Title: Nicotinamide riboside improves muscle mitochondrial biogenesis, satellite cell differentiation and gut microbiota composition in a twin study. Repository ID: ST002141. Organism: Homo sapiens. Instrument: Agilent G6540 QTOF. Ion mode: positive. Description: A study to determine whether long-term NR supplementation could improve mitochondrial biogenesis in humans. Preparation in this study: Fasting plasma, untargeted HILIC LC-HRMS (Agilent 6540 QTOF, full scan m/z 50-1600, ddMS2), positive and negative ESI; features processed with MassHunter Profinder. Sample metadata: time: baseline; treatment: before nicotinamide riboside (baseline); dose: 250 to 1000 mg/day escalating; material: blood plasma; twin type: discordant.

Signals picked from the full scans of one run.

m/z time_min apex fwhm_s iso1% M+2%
199.084 1.90 1.5e3 4 - -
538.351 1.90 1.3e3 6 33 -
100.051 1.90 9.2e2 3 - -
139.050 1.90 6.1e2 11 - -
337.274 1.90 5.4e2 5 - -
746.559 1.90 4.6e2 17 - -
111.055 1.90 4.3e2 6 - -
239.149 1.91 9.2e2 12 - -
90.935 1.91 7.9e2 9 - -
143.154 1.91 5.8e2 5 - -
287.170 1.91 5.4e2 9 - -
344.224 1.91 4.8e2 6 - -
185.165 1.91 4.3e2 6 - -
501.273 1.91 4.1e2 5 - -
454.292 1.92 2.4e3 4 - -
337.143 1.92 1.1e3 9 - -
336.317 1.92 9.5e2 28 - -
601.473 1.92 5.4e2 12 - -
119.089 1.92 5.1e2 8 - -
181.170 1.92 4.4e2 7 - -
162.128 1.93 5.7e2 17 - -
316.323 1.93 4.5e2 4 - -
346.128 1.93 4.5e2 6 - -
311.314 1.94 1.3e3 21 - -
476.275 1.94 7.2e2 4 - -
193.143 1.94 5.9e2 7 - -
530.317 1.94 5.6e2 6 - -
352.322 1.94 4.2e2 6 - -
251.186 1.94 4.0e2 5 - -
350.326 1.95 2.3e3 108 - -
175.078 1.95 6.3e2 3 - -
301.117 1.95 6.1e2 4 - -
536.335 1.95 5.8e2 4 - -
299.139 1.95 4.9e2 6 - -
551.205 1.95 4.0e2 5 - -
192.105 1.96 1.9e3 3 - -
313.154 1.96 1.7e3 3 33 -
227.173 1.96 1.5e3 5 - -
521.339 1.96 9.3e2 4 - -
359.125 1.96 7.5e2 16 - -
428.335 1.96 6.9e2 10 - -
679.509 1.96 5.6e2 17 - -
112.040 1.96 5.2e2 6 - -
349.289 1.96 4.0e2 4 - -
439.192 1.97 8.2e2 3 - -
206.117 1.97 6.1e2 6 - -
508.339 1.97 5.9e2 4 - -
615.178 1.97 5.1e2 2 57 -
340.351 1.97 5.0e2 17 - -
195.146 1.97 4.2e2 6 - -
170.120 1.97 3.9e2 4 - -
1052.581 1.98 1.7e3 2 31 -
1051.576 1.98 1.4e3 4 - -
244.191 1.98 1.2e3 46 - -
564.248 1.98 1.2e3 5 52 -
1073.561 1.98 9.1e2 4 65 -
570.257 1.98 7.6e2 5 - -
391.285 1.98 7.1e2 18 - -
234.223 1.98 6.0e2 4 - -
364.141 1.98 5.3e2 9 - -
89.059 1.98 4.5e2 6 - -
229.196 1.99 8.9e2 6 - -
122.054 1.99 7.8e2 20 - -
131.161 1.99 4.8e2 11 - -
206.190 1.99 4.5e2 5 - -
172.097 1.99 4.3e2 10 - -
167.154 1.99 4.1e2 10 - -
337.313 1.99 4.0e2 14 - -
1027.576 2.00 1.8e3 4 49 39
546.257 2.00 8.8e2 8 - -
235.122 2.00 8.6e2 4 - -
227.170 2.00 8.5e2 3 - -
333.300 2.00 8.0e2 56 - -
1049.560 2.00 6.3e2 5 - -
272.234 2.00 5.9e2 6 - -
198.158 2.00 4.1e2 11 - -
256.263 2.00 4.0e2 6 - -
346.132 2.00 3.9e2 4 - -
257.225 2.01 5.1e2 7 - -
429.337 2.01 4.0e2 11 - -
566.250 2.01 3.9e2 4 - -
601.266 2.02 1.6e3 6 40 -
1003.578 2.02 1.3e3 4 58 44
174.124 2.02 9.0e2 5 - -
540.250 2.02 8.6e2 4 - -
1025.563 2.02 5.6e2 2 - -
361.272 2.02 4.3e2 4 - -
665.459 2.02 4.2e2 7 - -
170.128 2.02 3.9e2 4 - -
243.135 2.03 1.6e3 6 - -
312.325 2.03 1.1e3 15 - -
428.384 2.03 6.7e2 32 - -
266.225 2.03 6.5e2 9 - -
111.091 2.03 5.5e2 7 - -
128.070 2.03 4.9e2 5 - -
186.112 2.04 9.0e2 2 - -
336.314 2.04 6.2e2 4 - -
786.600 2.05 5.6e2 5 - -
259.103 2.05 4.8e2 3 - -
288.228 2.05 4.0e2 7 - -
520.274 2.05 3.8e2 2 - -
536.331 2.07 7.6e2 3 - -
199.128 2.07 5.8e2 4 - -
180.100 2.07 5.4e2 8 - -
232.158 2.07 4.7e2 7 - -
983.607 2.08 6.6e2 4 - -
111.055 2.08 5.4e2 10 - -
422.348 2.08 5.3e2 23 - -
300.201 2.08 4.5e2 6 - -
515.413 2.08 4.4e2 10 - -
981.589 2.08 4.3e2 5 - -
227.174 2.09 1.5e3 31 - -
159.150 2.09 1.0e3 4 - -
136.075 2.09 7.7e2 4 - -
518.262 2.09 6.6e2 5 - -
579.220 2.09 5.1e2 7 - -
325.201 2.09 4.3e2 9 - -
247.107 2.10 1.3e3 4 - -
378.177 2.10 1.2e3 5 - -
301.138 2.10 9.8e2 6 - -
428.338 2.10 8.8e2 32 - -
959.611 2.10 6.8e2 2 54 -
961.623 2.10 6.4e2 3 - -
248.092 2.11 2.2e3 4 - -
347.221 2.11 9.8e2 4 - -
237.232 2.11 6.1e2 18 - -
157.133 2.11 5.2e2 33 - -
385.351 2.11 5.0e2 4 - -
372.273 2.11 4.4e2 27 - -
148.042 2.12 1.9e3 7 - -
126.066 2.12 1.5e3 5 - -
147.075 2.12 1.0e3 4 - -
112.050 2.12 8.2e2 7 - -
129.066 2.12 7.5e2 3 - -
243.206 2.12 5.8e2 13 - -
311.180 2.12 4.0e2 6 - -
563.246 2.13 2.4e3 6 - -
558.290 2.13 2.0e3 4 33 -
469.393 2.13 9.7e2 73 - -
234.220 2.13 7.6e2 14 - -
468.306 2.13 7.1e2 6 - -
440.385 2.13 5.0e2 24 - -
251.156 2.13 4.3e2 8 - -
806.569 2.14 5.0e2 9 - -
197.129 2.14 4.1e2 14 - -
656.311 2.15 1.1e3 4 - -
195.149 2.15 5.7e2 13 - -
146.117 2.15 5.5e2 5 - -
142.096 2.15 4.7e2 10 - -
193.142 2.15 4.7e2 8 - -
498.400 2.15 4.7e2 12 - -
115.087 2.15 4.3e2 10 - -
298.115 2.16 2.3e3 3 - -
364.341 2.16 1.9e3 71 - -
289.294 2.16 9.0e2 5 - -
336.313 2.16 8.6e2 4 - -
333.145 2.16 7.9e2 5 - -
498.319 2.16 7.3e2 3 - -
213.195 2.16 7.2e2 20 - -
166.073 2.16 6.0e2 2 - -
498.343 2.16 5.5e2 17 - -
172.133 2.16 4.5e2 5 - -
272.233 2.16 4.5e2 2 - -
314.180 2.16 4.1e2 4 - -
955.578 2.17 2.1e3 3 53 33
308.295 2.17 2.0e3 56 - -
522.256 2.17 1.4e3 4 - -
977.559 2.17 1.0e3 3 64 -
391.341 2.17 6.4e2 34 - -
231.170 2.17 6.0e2 7 - -
659.514 2.17 5.4e2 34 - -
251.184 2.17 5.1e2 12 - -
337.274 2.17 4.4e2 2 - -
133.076 2.17 4.1e2 9 - -
430.363 2.17 4.0e2 6 - -
357.688 2.18 1.6e3 4 62 -
516.248 2.18 1.3e3 4 41 -
312.160 2.18 7.8e2 6 - -
199.131 2.18 7.0e2 23 - -
171.149 2.18 5.7e2 16 - -
567.180 2.18 4.8e2 5 - -
697.338 2.19 2.3e3 4 37 -
931.579 2.19 9.0e2 4 52 -
760.575 2.19 5.4e2 8 - -
213.145 2.19 5.2e2 4 - -
953.562 2.19 5.1e2 3 - -
210.160 2.19 4.4e2 4 - -
347.319 2.19 4.2e2 5 - -
144.102 2.20 2.0e3 4 - -
538.534 2.20 4.8e2 9 - -
133.105 2.20 4.0e2 8 - -
523.356 2.20 3.9e2 9 - -
245.187 2.21 2.2e3 5 - -
111.092 2.21 4.9e2 12 - -
688.521 2.21 4.9e2 62 - -
907.576 2.21 4.6e2 2 - -
199.126 2.22 6.1e2 4 - -
498.258 2.23 1.1e3 5 25 -
224.128 2.23 4.7e2 15 - -
386.126 2.23 4.6e2 10 - -
